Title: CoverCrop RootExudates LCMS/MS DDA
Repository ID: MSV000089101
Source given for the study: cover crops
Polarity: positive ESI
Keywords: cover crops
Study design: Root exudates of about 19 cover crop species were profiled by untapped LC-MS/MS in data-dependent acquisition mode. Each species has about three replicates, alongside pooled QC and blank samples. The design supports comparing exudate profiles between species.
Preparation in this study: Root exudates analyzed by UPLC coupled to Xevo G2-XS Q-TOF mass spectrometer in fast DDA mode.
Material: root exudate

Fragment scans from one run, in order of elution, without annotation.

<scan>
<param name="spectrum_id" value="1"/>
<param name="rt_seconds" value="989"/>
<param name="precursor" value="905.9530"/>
<moz>221.082 247.172 281.046 311.931 366.216 430.088 430.112 442.929 481.924 498.917 504.805 560.284 562.363 566.901 589.602 634.843 702.112 702.848 702.873 706.244 718.879 822.058 838.202 847.662 869.740 889.080 896.673 905.948</moz>
<RelativeIntensity>5 7 6 8 5 5 7 5 7 8 9 6 6 5 6 5 5 10 5 7 5 8 7 7 8 9 5 100</RelativeIntensity>
</scan>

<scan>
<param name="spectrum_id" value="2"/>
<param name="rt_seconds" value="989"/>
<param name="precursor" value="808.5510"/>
<moz>226.956 333.015 367.040 409.267 410.856 505.143 518.677 521.109 561.492 638.335 681.449 752.713 788.872 791.515 799.500 808.546</moz>
<RelativeIntensity>6 5 5 5 5 7 5 8 5 6 5 11 8 6 11 100</RelativeIntensity>
</scan>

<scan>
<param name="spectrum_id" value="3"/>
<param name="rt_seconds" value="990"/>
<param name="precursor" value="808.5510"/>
<moz>395.071 519.953 527.382 533.000 536.869 603.905 613.898 673.040 747.238 791.453 791.624 792.282 794.522 808.546</moz>
<RelativeIntensity>7 8 8 10 10 11 5 11 6 6 12 6 6 100</RelativeIntensity>
</scan>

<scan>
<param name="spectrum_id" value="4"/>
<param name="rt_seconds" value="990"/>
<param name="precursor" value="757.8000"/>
<moz>80.953 158.968 350.926 423.136 430.895 453.291 507.953 536.222 546.965 612.912 621.950 655.948 691.626 745.496</moz>
<RelativeIntensity>100 83 72 90 65 72 65 62 65 62 97 69 62 62</RelativeIntensity>
</scan>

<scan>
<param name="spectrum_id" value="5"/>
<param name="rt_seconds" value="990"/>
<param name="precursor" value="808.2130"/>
<moz>496.891 559.843 561.042 605.255 661.505 696.248 791.267 808.214</moz>
<RelativeIntensity>7 11 8 7 7 8 20 100</RelativeIntensity>
</scan>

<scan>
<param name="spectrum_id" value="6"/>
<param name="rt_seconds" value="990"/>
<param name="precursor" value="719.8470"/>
<moz>90.977 188.117 226.949 243.941 243.949 301.082 311.011 351.708 362.920 362.932 379.903 379.924 379.941 430.908 430.929 431.936 434.158 447.903 448.906 463.222 471.004 524.351 579.340 592.953 680.016 707.066 707.256 707.648</moz>
<RelativeIntensity>16 12 100 11 14 21 25 14 24 23 26 41 15 26 11 13 15 30 13 11 11 17 14 14 14 28 13 14</RelativeIntensity>
</scan>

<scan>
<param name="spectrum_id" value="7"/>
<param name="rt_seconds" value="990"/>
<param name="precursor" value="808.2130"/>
<moz>379.926 383.989 404.914 467.935 484.941 512.853 519.088 530.310 536.440 552.904 570.434 638.947 644.458 676.695 680.927 701.458 711.404 714.672 748.947 784.869 791.795 795.029 798.988 808.217</moz>
<RelativeIntensity>9 9 8 10 9 9 28 9 8 8 10 9 9 12 29 14 9 15 9 9 21 11 8 100</RelativeIntensity>
</scan>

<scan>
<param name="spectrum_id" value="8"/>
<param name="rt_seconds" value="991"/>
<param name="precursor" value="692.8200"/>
<moz>158.961 216.931 218.919 226.951 235.069 283.314 284.904 284.918 294.935 298.916 300.994 301.127 327.214 351.191 352.885 352.905 353.062 354.904 362.922 417.326 420.887 430.931 435.319 547.130 579.406 594.305 633.423 651.187</moz>
<RelativeIntensity>22 33 45 40 28 36 26 53 21 43 21 24 19 19 53 26 19 19 99 19 100 47 24 19 50 20 21 26</RelativeIntensity>
</scan>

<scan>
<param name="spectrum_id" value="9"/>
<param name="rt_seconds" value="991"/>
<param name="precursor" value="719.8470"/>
<moz>226.952 243.947 244.924 294.933 301.081 311.929 311.936 347.078 362.929 365.058 379.913 381.051 396.909 430.919 431.033 431.908 447.908 463.360 498.220 499.191 546.608 577.743 637.933 638.984 676.438 679.547 692.762 709.172</moz>
<RelativeIntensity>80 100 9 14 9 11 26 19 61 9 20 10 12 25 11 11 26 11 14 12 10 9 9 13 12 11 18 16</RelativeIntensity>
</scan>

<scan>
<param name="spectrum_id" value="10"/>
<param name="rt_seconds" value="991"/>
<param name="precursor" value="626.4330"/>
<moz>158.963 159.978 216.921 218.916 218.928 226.953 282.217 287.118 308.961 355.958 362.925 377.396 390.098 574.604 586.495 611.150 614.921</moz>
<RelativeIntensity>53 39 37 91 98 80 49 41 41 100 37 39 51 63 39 37 39</RelativeIntensity>
</scan>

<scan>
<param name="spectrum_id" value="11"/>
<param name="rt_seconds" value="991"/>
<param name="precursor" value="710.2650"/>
<moz>226.952 227.958 311.931 362.944 405.947 413.307 420.899 453.910 461.037 477.027 530.356 598.550 635.565 648.646 654.492 682.745 687.128 694.042 694.444 710.273</moz>
<RelativeIntensity>68 76 49 61 44 44 56 98 66 54 56 61 61 59 54 49 56 80 73 100</RelativeIntensity>
</scan>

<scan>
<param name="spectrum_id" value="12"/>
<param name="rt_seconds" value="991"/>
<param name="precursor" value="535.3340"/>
<moz>90.974 158.961 204.979 210.981 217.048 218.932 226.947 245.071 270.001 281.052 285.084 351.177 400.939 413.801 452.986 467.147</moz>
<RelativeIntensity>54 54 49 68 49 95 100 49 70 54 51 68 49 49 70 65</RelativeIntensity>
</scan>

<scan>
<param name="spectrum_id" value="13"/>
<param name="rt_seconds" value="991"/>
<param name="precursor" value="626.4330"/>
<moz>135.002 216.923 218.930 226.944 226.963 362.230 422.021 426.908 457.048 546.967 564.908 566.026 574.705 586.997 596.160 626.440</moz>
<RelativeIntensity>12 19 24 10 10 11 10 18 10 15 14 15 10 12 9 100</RelativeIntensity>
</scan>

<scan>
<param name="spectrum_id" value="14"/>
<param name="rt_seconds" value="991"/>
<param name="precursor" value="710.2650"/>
<moz>90.939 195.126 226.963 243.958 303.980 354.902 364.941 439.158 439.876 440.136 440.154 461.016 496.281 531.633 573.815 574.909 586.968 628.971 664.420 665.495 674.819 687.122 688.780 688.805 693.945 694.441 697.222 710.265</moz>
<RelativeIntensity>22 25 77 28 27 33 24 20 23 23 23 27 50 35 23 26 23 30 23 31 20 49 22 28 56 45 20 100</RelativeIntensity>
</scan>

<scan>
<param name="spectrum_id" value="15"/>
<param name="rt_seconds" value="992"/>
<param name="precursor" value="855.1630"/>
<moz>226.952 243.937 268.964 294.949 341.734 446.884 447.912 498.899 514.981 515.887 515.898 531.857 583.876 583.891 634.874 651.871 674.812 684.968 711.333 728.971 774.957 774.978 801.109 805.009 811.300 832.536 835.568 838.055</moz>
<RelativeIntensity>28 39 24 26 28 26 100 32 47 97 40 24 35 82 40 24 45 21 34 60 23 21 20 43 33 31 51 30</RelativeIntensity>
</scan>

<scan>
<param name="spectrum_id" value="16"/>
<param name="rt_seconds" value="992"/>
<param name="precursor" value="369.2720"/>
<moz>107.967 145.998 148.934 151.037 186.101 229.041 243.117 257.194 279.158 324.327</moz>
<RelativeIntensity>100 32 28 28 31 35 60 28 28 37</RelativeIntensity>
</scan>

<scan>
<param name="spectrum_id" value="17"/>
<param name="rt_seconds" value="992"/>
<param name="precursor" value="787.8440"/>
<moz>158.958 226.943 226.952 226.961 227.955 243.948 260.017 294.934 311.013 311.927 312.261 362.924 430.920 447.903 447.917 515.901 566.903 583.901 642.976 682.427 698.551 736.853 737.138 742.532 764.010 774.711 774.923 784.156</moz>
<RelativeIntensity>9 16 17 23 14 19 10 15 20 17 9 16 15 100 29 17 23 15 11 12 25 13 10 10 17 13 12 13</RelativeIntensity>
</scan>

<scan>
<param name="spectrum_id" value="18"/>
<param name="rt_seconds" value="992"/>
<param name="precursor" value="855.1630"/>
<moz>158.968 226.959 245.111 311.932 379.930 402.971 430.915 447.899 447.920 499.909 515.887 515.919 516.913 583.205 583.846 583.877 587.737 588.089 599.842 602.322 615.830 650.867 652.874 776.993 789.572 808.196 811.690 833.019</moz>
<RelativeIntensity>26 23 18 17 18 18 39 100 48 18 18 29 19 18 15 76 18 18 20 24 20 15 17 28 68 28 20 33</RelativeIntensity>
</scan>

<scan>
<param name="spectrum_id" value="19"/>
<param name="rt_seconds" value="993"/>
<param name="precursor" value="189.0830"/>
<moz>66.037 77.037 97.081 101.060 102.936 104.044 106.065 106.073 108.044 121.075 121.089 122.081 128.047 129.047 131.016 131.062 132.082 133.065 134.092 144.143 145.086 146.096 149.070 157.083 159.090 172.091 174.106 189.081</moz>
<RelativeIntensity>12 12 10 15 19 12 100 63 11 13 15 31 19 12 13 20 19 16 12 13 26 24 81 13 10 19 17 17</RelativeIntensity>
</scan>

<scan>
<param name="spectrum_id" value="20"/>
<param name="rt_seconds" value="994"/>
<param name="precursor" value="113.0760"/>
<moz>70.068 84.080 84.087 89.930 89.937 91.010 91.018 102.961</moz>
<RelativeIntensity>31 27 95 26 100 31 27 55</RelativeIntensity>
</scan>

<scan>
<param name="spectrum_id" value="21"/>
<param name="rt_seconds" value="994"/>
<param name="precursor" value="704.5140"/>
<moz>127.110 238.267 325.283 336.969 514.657 514.909 545.722 561.670 563.433 563.505 563.537 563.676 564.271 564.501 564.522 565.491 565.507 565.744 578.628 578.978 582.774 617.797 622.651 644.256 645.758 687.587 688.574 699.402</moz>
<RelativeIntensity>3 2 2 2 2 2 2 2 2 100 6 2 4 24 15 3 3 2 2 2 2 2 4 2 2 2 3 2</RelativeIntensity>
</scan>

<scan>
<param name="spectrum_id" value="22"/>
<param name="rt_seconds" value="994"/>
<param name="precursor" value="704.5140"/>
<moz>95.077 145.058 233.233 296.829 307.261 371.231 411.848 456.984 460.920 534.781 535.660 545.659 551.795 563.501 563.522 564.510 566.753 571.181 576.703 581.631 581.656 583.821 609.328 613.143 623.673 645.679 663.570 686.239</moz>
<RelativeIntensity>4 3 11 3 3 3 4 5 4 7 4 4 6 100 40 74 4 6 9 3 3 4 4 4 6 11 17 3</RelativeIntensity>
</scan>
